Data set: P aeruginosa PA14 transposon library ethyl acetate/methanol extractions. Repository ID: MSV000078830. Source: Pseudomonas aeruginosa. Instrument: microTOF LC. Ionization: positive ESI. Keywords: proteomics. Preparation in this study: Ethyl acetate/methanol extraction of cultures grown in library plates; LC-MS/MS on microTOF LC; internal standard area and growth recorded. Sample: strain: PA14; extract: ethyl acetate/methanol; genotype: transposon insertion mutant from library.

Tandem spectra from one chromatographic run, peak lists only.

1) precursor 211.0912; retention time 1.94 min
70.066 (9) / 110.076 (9) / 138.126 (11) / 139.134 (9) / 141.082 (7) / 144.049 (9) / 146.055 (20) / 148.062 (8) / 154.073 (19) / 155.077 (8) / 156.079 (10) / 163.010 (6) / 165.018 (10) / 167.974 (5) / 168.068 (100) / 169.071 (25) / 170.076 (13) / 177.062 (11) / 178.040 (6) / 179.066 (8) / 182.080 (9) / 183.092 (86) / 184.085 (8) / 193.092 (7) / 196.066 (46) / 197.066 (20)

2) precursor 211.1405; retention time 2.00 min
70.066 (20) / 72.043 (20) / 92.056 (16) / 110.074 (20) / 139.051 (21) / 154.075 (24) / 156.078 (29) / 165.067 (15) / 168.068 (86) / 169.071 (63) / 182.093 (15) / 183.096 (100) / 184.091 (38) / 193.074 (29) / 196.065 (93) / 197.068 (33) / 198.075 (16)

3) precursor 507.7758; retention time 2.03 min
70.066 (18) / 155.091 (12) / 159.095 (8) / 165.102 (8) / 167.039 (7) / 169.134 (9) / 182.102 (7) / 191.080 (11) / 199.099 (7) / 203.103 (7) / 208.108 (9) / 213.116 (8) / 215.137 (12) / 217.119 (100) / 218.120 (8) / 219.085 (7) / 233.982 (8) / 235.045 (8) / 235.141 (11) / 237.112 (11) / 239.138 (7) / 248.112 (8) / 249.100 (10) / 266.125 (17) / 270.105 (8) / 302.125 (7) / 314.171 (36) / 327.126 (7) / 328.186 (13) / 345.168 (18) / 347.160 (9) / 363.175 (18) / 446.206 (12) / 456.202 (9) / 474.211 (12) / 491.230 (11)

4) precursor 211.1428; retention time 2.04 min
70.079 (5) / 118.053 (7) / 151.079 (9) / 152.052 (7) / 153.067 (6) / 154.070 (9) / 155.148 (8) / 158.974 (6) / 167.072 (7) / 168.067 (100) / 169.073 (22) / 172.068 (8) / 181.079 (7) / 183.092 (44) / 184.100 (6) / 194.076 (7) / 196.063 (44) / 197.077 (38)

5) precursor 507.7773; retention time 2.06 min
110.075 (17) / 155.092 (21) / 181.097 (17) / 182.103 (10) / 191.084 (17) / 198.131 (9) / 208.111 (14) / 209.097 (12) / 213.130 (7) / 217.119 (100) / 218.123 (15) / 226.120 (8) / 235.120 (10) / 237.118 (10) / 249.102 (7) / 266.124 (40) / 267.127 (10) / 295.150 (11) / 296.158 (12) / 300.147 (7) / 314.172 (57) / 315.174 (13) / 318.158 (8) / 327.156 (9) / 328.183 (24) / 328.697 (7) / 342.187 (8) / 345.171 (30) / 346.156 (22) / 347.156 (7) / 363.178 (49) / 364.181 (7) / 473.221 (15) / 474.209 (43) / 491.237 (17) / 492.239 (7)

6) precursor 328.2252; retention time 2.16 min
69.051 (5) / 69.986 (7) / 70.066 (31) / 86.098 (13) / 104.114 (6) / 111.061 (5) / 116.071 (5) / 129.104 (6) / 130.863 (5) / 141.103 (5) / 167.030 (5) / 167.154 (11) / 169.136 (8) / 170.151 (7) / 173.040 (5) / 181.098 (10) / 183.149 (16) / 184.103 (6) / 185.171 (5) / 196.053 (7) / 208.109 (7) / 209.069 (6) / 211.141 (13) / 213.121 (16) / 215.141 (100) / 216.139 (20) / 217.116 (5) / 219.113 (6) / 226.113 (5) / 229.156 (70) / 230.154 (19) / 233.056 (5) / 262.109 (8) / 276.172 (5) / 279.147 (6) / 295.098 (6)

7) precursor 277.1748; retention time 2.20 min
70.018 (8) / 70.068 (47) / 71.072 (20) / 72.084 (10) / 84.044 (50) / 86.097 (72) / 87.098 (23) / 98.060 (39) / 114.091 (11) / 120.084 (9) / 123.099 (11) / 130.056 (18) / 137.071 (18) / 141.096 (11) / 142.135 (12) / 147.077 (55) / 151.121 (13) / 152.075 (11) / 160.102 (9) / 165.018 (8) / 169.135 (58) / 180.094 (10) / 183.150 (100) / 184.146 (18) / 185.168 (9) / 194.132 (14) / 197.126 (16) / 211.143 (62) / 212.149 (31) / 227.104 (24) / 228.110 (15) / 241.153 (10) / 244.133 (49) / 253.117 (9) / 264.200 (15) / 265.214 (16)

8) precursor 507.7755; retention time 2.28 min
70.068 (10) / 86.096 (14) / 146.068 (10) / 155.091 (29) / 180.112 (21) / 191.080 (21) / 195.111 (15) / 199.108 (14) / 208.108 (18) / 209.093 (10) / 213.131 (13) / 217.119 (100) / 226.120 (23) / 229.147 (20) / 237.124 (17) / 244.158 (10) / 245.167 (10) / 252.138 (13) / 266.125 (37) / 267.128 (15) / 302.236 (10) / 312.190 (15) / 314.174 (29) / 315.173 (10) / 339.201 (13) / 342.177 (10) / 346.150 (24) / 347.158 (14) / 363.178 (28) / 365.172 (11) / 446.212 (15) / 473.223 (17) / 474.213 (24) / 475.203 (16) / 476.261 (20) / 491.223 (11)

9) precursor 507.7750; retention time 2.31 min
70.066 (11) / 98.071 (11) / 110.074 (16) / 126.044 (13) / 150.062 (12) / 155.096 (23) / 171.078 (11) / 180.108 (18) / 191.090 (16) / 198.119 (12) / 208.106 (15) / 216.151 (12) / 217.118 (85) / 218.114 (13) / 223.856 (12) / 229.106 (14) / 237.122 (13) / 239.138 (14) / 244.147 (13) / 266.128 (23) / 267.107 (13) / 289.019 (12) / 298.143 (16) / 314.172 (100) / 324.128 (12) / 328.160 (15) / 329.220 (11) / 343.185 (16) / 345.174 (20) / 346.153 (23) / 348.159 (11) / 363.172 (35) / 474.209 (44) / 475.216 (24) / 491.233 (14) / 492.244 (12)

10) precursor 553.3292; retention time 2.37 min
70.066 (7) / 98.059 (5) / 120.112 (5) / 129.099 (5) / 130.055 (5) / 133.062 (5) / 136.069 (5) / 147.078 (18) / 167.080 (5) / 183.150 (11) / 184.109 (9) / 211.144 (22) / 212.106 (52) / 213.113 (14) / 229.156 (100) / 230.116 (39) / 231.116 (12) / 244.132 (51) / 245.123 (11) / 263.157 (6) / 264.126 (5) / 289.139 (5) / 296.106 (5) / 306.112 (6) / 308.173 (9) / 309.141 (21) / 325.189 (14) / 326.183 (13) / 327.182 (7) / 343.199 (21) / 354.141 (5) / 360.679 (5) / 377.213 (5) / 423.220 (7) / 440.252 (24) / 528.176 (6)

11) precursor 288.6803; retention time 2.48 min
70.066 (7) / 83.060 (6) / 86.102 (6) / 93.042 (8) / 95.062 (10) / 110.073 (100) / 111.075 (20) / 112.085 (8) / 123.071 (6) / 124.056 (8) / 125.994 (6) / 128.114 (8) / 149.103 (7) / 156.094 (7) / 167.143 (10) / 168.086 (6) / 169.088 (9) / 178.135 (71) / 179.135 (17) / 182.121 (6) / 195.081 (7) / 202.105 (8) / 206.135 (4) / 211.092 (9) / 223.155 (58) / 224.164 (16) / 230.165 (8) / 234.113 (9) / 245.169 (7) / 249.057 (6) / 249.167 (5) / 251.143 (27) / 252.094 (10) / 267.159 (5) / 272.131 (5) / 277.307 (10)

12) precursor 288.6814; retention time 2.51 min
70.064 (18) / 83.060 (9) / 86.098 (20) / 95.059 (19) / 96.081 (9) / 107.061 (13) / 110.071 (85) / 111.068 (11) / 116.074 (18) / 117.072 (9) / 120.076 (10) / 121.085 (11) / 124.120 (7) / 139.051 (12) / 146.092 (7) / 150.101 (7) / 158.068 (8) / 178.133 (73) / 183.152 (12) / 187.133 (9) / 190.136 (9) / 206.125 (23) / 210.056 (12) / 216.085 (8) / 221.146 (7) / 223.155 (100) / 224.165 (17) / 225.155 (10) / 227.120 (10) / 233.144 (9) / 239.059 (8) / 244.052 (11) / 246.068 (7) / 251.144 (19) / 252.154 (17) / 283.080 (11)

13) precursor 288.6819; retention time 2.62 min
70.063 (10) / 93.047 (6) / 102.095 (8) / 110.073 (100) / 110.130 (6) / 111.078 (5) / 116.072 (17) / 136.098 (9) / 156.102 (10) / 158.063 (8) / 159.063 (12) / 160.029 (6) / 164.078 (7) / 169.071 (8) / 178.131 (57) / 178.791 (5) / 179.127 (9) / 188.995 (7) / 202.114 (9) / 219.085 (7) / 219.179 (8) / 221.149 (9) / 223.156 (40) / 224.018 (7) / 224.165 (9) / 235.153 (7) / 245.099 (8) / 251.151 (33) / 252.144 (6) / 285.164 (8)

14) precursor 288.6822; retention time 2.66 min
70.066 (24) / 83.059 (11) / 84.079 (11) / 86.102 (7) / 95.065 (22) / 103.056 (8) / 107.061 (10) / 110.074 (100) / 111.088 (9) / 116.074 (8) / 131.995 (7) / 151.071 (8) / 158.077 (9) / 178.136 (38) / 182.084 (6) / 189.109 (9) / 193.136 (7) / 217.164 (9) / 219.161 (5) / 223.154 (75) / 224.161 (14) / 226.122 (9) / 228.158 (9) / 229.151 (9) / 232.142 (6) / 234.157 (6) / 239.108 (9) / 245.123 (7) / 251.153 (40) / 252.154 (8) / 259.094 (11) / 264.146 (10)

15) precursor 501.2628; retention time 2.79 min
70.067 (21) / 117.134 (6) / 120.081 (11) / 127.091 (12) / 133.059 (10) / 136.076 (8) / 155.082 (35) / 156.082 (6) / 172.110 (13) / 183.148 (25) / 188.104 (13) / 204.137 (13) / 213.086 (60) / 217.133 (27) / 224.141 (11) / 230.114 (100) / 233.127 (21) / 239.144 (7) / 240.171 (16) / 245.130 (33) / 252.139 (24) / 261.127 (27) / 262.127 (11) / 269.161 (15) / 301.194 (15) / 302.146 (11) / 318.149 (6) / 329.190 (9) / 337.223 (51) / 338.227 (13) / 365.216 (17) / 371.204 (6) / 390.194 (9) / 399.197 (15) / 408.202 (8) / 472.076 (6)

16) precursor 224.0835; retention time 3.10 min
120.042 (6) / 128.041 (3) / 129.049 (5) / 146.066 (4) / 152.053 (14) / 153.051 (10) / 167.954 (3) / 171.061 (12) / 173.870 (5) / 179.061 (100) / 180.063 (32) / 181.080 (13) / 197.072 (12) / 198.075 (10) / 207.056 (70) / 208.061 (11) / 224.086 (6)

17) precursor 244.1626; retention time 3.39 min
111.034 (21) / 147.109 (13) / 158.068 (15) / 159.067 (100) / 162.057 (23) / 170.062 (30) / 172.076 (33) / 176.068 (31) / 185.081 (14) / 186.061 (14) / 187.091 (12) / 196.071 (17) / 198.093 (13) / 216.048 (22)

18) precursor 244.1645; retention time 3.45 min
115.005 (15) / 116.047 (20) / 130.069 (12) / 146.060 (14) / 147.086 (11) / 155.077 (13) / 158.059 (14) / 159.068 (100) / 160.076 (35) / 162.059 (10) / 172.077 (34) / 173.077 (10) / 184.068 (15) / 185.090 (16) / 186.096 (23) / 190.127 (13) / 191.078 (12) / 214.934 (13) / 242.153 (29)

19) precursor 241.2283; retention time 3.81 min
93.068 (5) / 147.984 (5) / 158.052 (7) / 159.068 (68) / 160.069 (6) / 168.078 (7) / 171.075 (7) / 172.075 (37) / 183.075 (5) / 184.076 (100) / 185.083 (54) / 186.090 (15) / 187.055 (6) / 190.064 (7) / 198.102 (7) / 200.110 (6) / 219.236 (5) / 225.040 (6) / 227.024 (7) / 227.101 (7)

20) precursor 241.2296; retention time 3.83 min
120.049 (6) / 130.066 (5) / 158.060 (5) / 158.847 (4) / 159.069 (100) / 160.076 (9) / 167.067 (3) / 168.081 (20) / 171.066 (7) / 172.078 (62) / 173.087 (11) / 174.062 (5) / 175.058 (3) / 183.066 (7) / 184.077 (93) / 185.084 (38) / 186.092 (11) / 188.103 (5) / 198.117 (4) / 201.110 (5) / 239.059 (4)

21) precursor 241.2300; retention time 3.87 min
68.011 (5) / 132.083 (4) / 158.061 (7) / 159.069 (100) / 160.076 (12) / 172.075 (47) / 174.056 (3) / 175.218 (3) / 184.079 (17) / 185.083 (8) / 186.089 (6)

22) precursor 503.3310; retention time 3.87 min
147.117 (7) / 166.060 (7) / 218.039 (7) / 242.157 (18) / 244.066 (4) / 244.167 (100) / 245.166 (26) / 251.073 (6) / 260.165 (42) / 261.175 (7) / 346.132 (7) / 409.177 (13) / 415.182 (5) / 461.131 (6)

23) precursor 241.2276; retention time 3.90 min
130.065 (17) / 145.053 (12) / 159.067 (100) / 160.102 (11) / 170.092 (15) / 172.078 (80) / 184.079 (61) / 185.084 (53) / 185.984 (10) / 186.097 (14) / 197.072 (12) / 198.093 (11) / 213.116 (11) / 239.247 (17)

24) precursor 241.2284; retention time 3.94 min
105.040 (19) / 118.067 (17) / 142.972 (11) / 158.052 (16) / 159.067 (100) / 160.078 (15) / 172.076 (54) / 177.029 (10) / 184.079 (34) / 186.048 (20) / 200.072 (27) / 212.122 (12)

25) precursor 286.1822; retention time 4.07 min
118.067 (8) / 120.042 (10) / 128.063 (15) / 132.047 (14) / 147.063 (12) / 154.071 (10) / 156.071 (11) / 158.052 (13) / 159.067 (60) / 162.058 (19) / 170.059 (13) / 174.062 (9) / 175.064 (36) / 176.075 (11) / 184.075 (79) / 185.077 (11) / 186.087 (24) / 187.046 (10) / 188.073 (18) / 197.082 (9) / 198.088 (56) / 199.095 (14) / 201.074 (11) / 202.091 (11) / 210.084 (9) / 212.108 (13) / 214.122 (10) / 214.850 (10) / 226.126 (12) / 228.101 (9) / 238.114 (9) / 240.158 (9) / 256.148 (8) / 270.196 (17) / 284.199 (9) / 286.182 (100)

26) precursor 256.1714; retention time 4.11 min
122.097 (10) / 123.113 (9) / 127.098 (10) / 129.104 (7) / 130.062 (7) / 146.063 (9) / 147.071 (35) / 156.070 (10) / 159.070 (100) / 160.069 (10) / 172.073 (30) / 173.086 (11) / 174.058 (8) / 175.065 (61) / 184.076 (44) / 185.074 (14) / 186.059 (56) / 187.046 (8) / 188.068 (38) / 189.074 (16) / 195.108 (9) / 198.120 (10) / 200.071 (9) / 202.078 (8) / 209.069 (10) / 214.131 (10) / 234.938 (12) / 256.170 (28)

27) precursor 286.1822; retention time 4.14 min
104.049 (4) / 144.079 (4) / 145.051 (4) / 147.060 (4) / 156.087 (10) / 158.058 (13) / 159.066 (55) / 160.081 (14) / 162.055 (12) / 163.051 (5) / 168.078 (5) / 170.086 (5) / 172.076 (23) / 173.083 (6) / 175.065 (19) / 176.067 (10) / 183.073 (13) / 184.073 (32) / 185.086 (7) / 186.067 (15) / 187.070 (4) / 188.071 (7) / 198.091 (36) / 199.090 (4) / 200.073 (27) / 201.080 (9) / 210.094 (5) / 212.094 (4) / 226.119 (8) / 233.904 (5) / 236.112 (4) / 240.133 (8) / 256.026 (5) / 270.181 (8) / 284.208 (12) / 286.181 (100)

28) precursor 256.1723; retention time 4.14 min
98.071 (11) / 146.060 (31) / 147.066 (26) / 156.079 (7) / 159.068 (84) / 160.075 (7) / 168.082 (10) / 170.059 (14) / 172.075 (29) / 173.080 (9) / 175.063 (94) / 176.025 (9) / 184.077 (100) / 185.081 (35) / 186.058 (81) / 187.076 (11) / 188.071 (19) / 189.083 (6) / 200.069 (11) / 202.078 (8) / 214.090 (12) / 230.098 (10)

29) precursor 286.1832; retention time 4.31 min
130.061 (2) / 146.057 (3) / 156.082 (7) / 158.059 (13) / 159.068 (37) / 160.075 (10) / 162.055 (8) / 171.069 (6) / 172.077 (21) / 173.083 (4) / 174.058 (3) / 175.061 (7) / 176.071 (7) / 177.078 (2) / 180.082 (2) / 183.068 (18) / 184.075 (43) / 185.082 (14) / 186.074 (3) / 188.066 (5) / 196.076 (2) / 198.092 (63) / 199.094 (6) / 202.087 (3) / 212.107 (11) / 226.124 (7) / 240.139 (11) / 254.149 (2) / 268.168 (3) / 270.184 (2) / 284.201 (5) / 286.180 (100)

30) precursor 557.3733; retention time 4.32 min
87.098 (9) / 130.069 (7) / 160.069 (7) / 196.070 (9) / 198.093 (10) / 202.014 (6) / 231.104 (13) / 237.132 (9) / 244.117 (4) / 263.142 (6) / 269.268 (8) / 270.187 (75) / 271.190 (22) / 272.205 (49) / 273.203 (23) / 284.211 (11) / 286.178 (100) / 287.184 (6) / 288.187 (9) / 288.976 (7) / 289.204 (7) / 326.208 (8) / 360.194 (8) / 381.066 (10) / 416.169 (5) / 488.391 (8)

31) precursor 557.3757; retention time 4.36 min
159.111 (5) / 171.091 (6) / 173.064 (5) / 176.071 (6) / 198.084 (9) / 201.127 (5) / 217.126 (5) / 266.284 (7) / 270.188 (100) / 271.189 (23) / 272.201 (60) / 273.204 (6) / 273.288 (5) / 284.196 (5) / 285.207 (5) / 286.178 (67) / 287.180 (7) / 288.200 (33) / 298.216 (7) / 315.884 (7) / 324.368 (11) / 360.170 (6) / 371.115 (8) / 384.108 (5) / 386.097 (12) / 392.991 (9) / 475.809 (6)

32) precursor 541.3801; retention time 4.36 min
172.074 (3) / 188.075 (3) / 258.116 (3) / 269.260 (4) / 270.184 (100) / 271.196 (19) / 272.202 (42) / 273.201 (12) / 274.195 (4) / 286.182 (10) / 288.229 (4) / 391.463 (5) / 406.820 (3) / 442.957 (3)

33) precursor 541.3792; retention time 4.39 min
184.068 (3) / 259.084 (4) / 270.187 (100) / 271.191 (16) / 272.200 (64) / 273.065 (3) / 273.206 (5) / 276.067 (5) / 303.934 (4) / 316.213 (4)

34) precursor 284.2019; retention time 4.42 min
112.098 (4) / 117.058 (3) / 129.060 (3) / 130.064 (4) / 132.047 (4) / 145.053 (4) / 146.061 (11) / 147.071 (7) / 156.081 (5) / 158.061 (13) / 159.068 (80) / 160.073 (21) / 161.083 (6) / 162.056 (7) / 168.078 (5) / 172.076 (32) / 173.085 (9) / 174.054 (14) / 175.064 (18) / 176.072 (7) / 182.062 (3) / 183.070 (21) / 184.074 (35) / 185.084 (9) / 186.068 (4) / 187.090 (6) / 188.069 (12) / 198.091 (56) / 199.091 (13) / 200.108 (6) / 202.078 (5) / 212.103 (4) / 213.108 (12) / 240.145 (7) / 282.180 (4) / 284.202 (100)

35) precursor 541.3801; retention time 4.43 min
185.083 (4) / 270.187 (100) / 271.193 (16) / 272.201 (66) / 273.206 (13)

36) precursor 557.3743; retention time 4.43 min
123.078 (7) / 172.077 (7) / 184.077 (7) / 184.146 (11) / 186.093 (6) / 261.192 (6) / 270.186 (100) / 270.311 (3) / 271.187 (23) / 272.093 (4) / 272.200 (79) / 273.206 (25) / 284.197 (26) / 285.207 (21) / 286.181 (81) / 287.184 (6) / 288.196 (62) / 289.204 (16) / 293.163 (5) / 354.076 (7) / 375.426 (11) / 431.986 (8) / 478.051 (9) / 512.286 (5)

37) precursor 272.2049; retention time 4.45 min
158.060 (1) / 159.070 (39) / 160.073 (4) / 168.081 (3) / 172.077 (20) / 173.082 (3) / 184.077 (30) / 185.083 (13) / 186.090 (6) / 198.091 (2) / 270.187 (32) / 272.204 (100)

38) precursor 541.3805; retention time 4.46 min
270.185 (79) / 271.186 (18) / 272.201 (100) / 273.204 (19)

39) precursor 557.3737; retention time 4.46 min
159.063 (6) / 172.076 (5) / 243.157 (4) / 268.173 (3) / 270.185 (58) / 271.190 (11) / 272.200 (73) / 273.207 (27) / 284.202 (11) / 285.099 (4) / 286.186 (9) / 288.197 (100) / 289.197 (7)

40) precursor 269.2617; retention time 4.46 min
159.070 (56) / 160.075 (4) / 168.081 (10) / 172.077 (34) / 173.083 (6) / 184.077 (100) / 185.084 (42) / 186.091 (13) / 198.092 (7)
